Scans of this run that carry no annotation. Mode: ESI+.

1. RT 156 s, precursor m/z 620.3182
#mz	rel. int.
289.941	5
291.936	4
331.950	10
351.957	7
353.954	4
371.967	3
393.966	21
413.973	13
415.968	15
455.983	18
457.975	4
475.988	22
477.983	41
478.981	4
540.000	100
541.003	13
558.010	36
559.008	5

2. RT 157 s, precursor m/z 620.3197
#mz	rel. int.
287.948	4
291.934	4
329.955	4
331.950	8
351.958	7
353.954	5
393.967	19
413.973	13
415.968	14
455.982	16
457.977	5
475.988	25
477.985	41
478.982	4
540.000	100
541.005	10
558.009	37
559.010	4

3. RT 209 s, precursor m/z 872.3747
#mz	rel. int.
70.066	8
120.079	7
141.104	7
159.091	14
170.061	5
622.050	5
833.096	5
843.112	6
843.621	12
843.855	6
865.379	9
872.368	100

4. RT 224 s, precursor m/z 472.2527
#mz	rel. int.
89.062	2
133.088	3
144.076	2
177.111	4
221.135	2
233.068	2
447.233	2
469.244	14
469.743	11
470.251	3
470.739	2
472.252	100

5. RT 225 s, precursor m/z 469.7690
#mz	rel. int.
89.059	30
133.085	100
144.077	27
207.051	30
233.067	32
447.232	28
447.725	29

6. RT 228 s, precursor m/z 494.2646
#mz	rel. int.
89.060	2
129.102	2
133.085	4
177.112	2
469.250	2
491.256	7
491.757	9
492.254	3
494.266	100

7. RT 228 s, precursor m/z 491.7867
#mz	rel. int.
133.083	100
177.111	58

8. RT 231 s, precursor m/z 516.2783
#mz	rel. int.
513.267	6
513.770	11
514.773	4
516.279	100

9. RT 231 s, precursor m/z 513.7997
#mz	rel. int.
133.085	100

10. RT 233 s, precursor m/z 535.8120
#mz	rel. int.
89.061	52
133.084	100
144.076	34
166.087	24
177.112	55
277.095	37

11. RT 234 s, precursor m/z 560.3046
#mz	rel. int.
89.058	1
133.085	4
144.075	3
166.086	2
177.111	1
557.292	7
557.798	8
558.302	2
558.800	1
560.304	100

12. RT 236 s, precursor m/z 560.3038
#mz	rel. int.
89.060	4
133.085	11
144.078	2
177.111	4
557.294	8
557.792	5
560.302	100

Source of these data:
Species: Homo sapiens
Mass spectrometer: impact
Material: intestinal biopsy
Clinical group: inflammatory bowel disease
Repository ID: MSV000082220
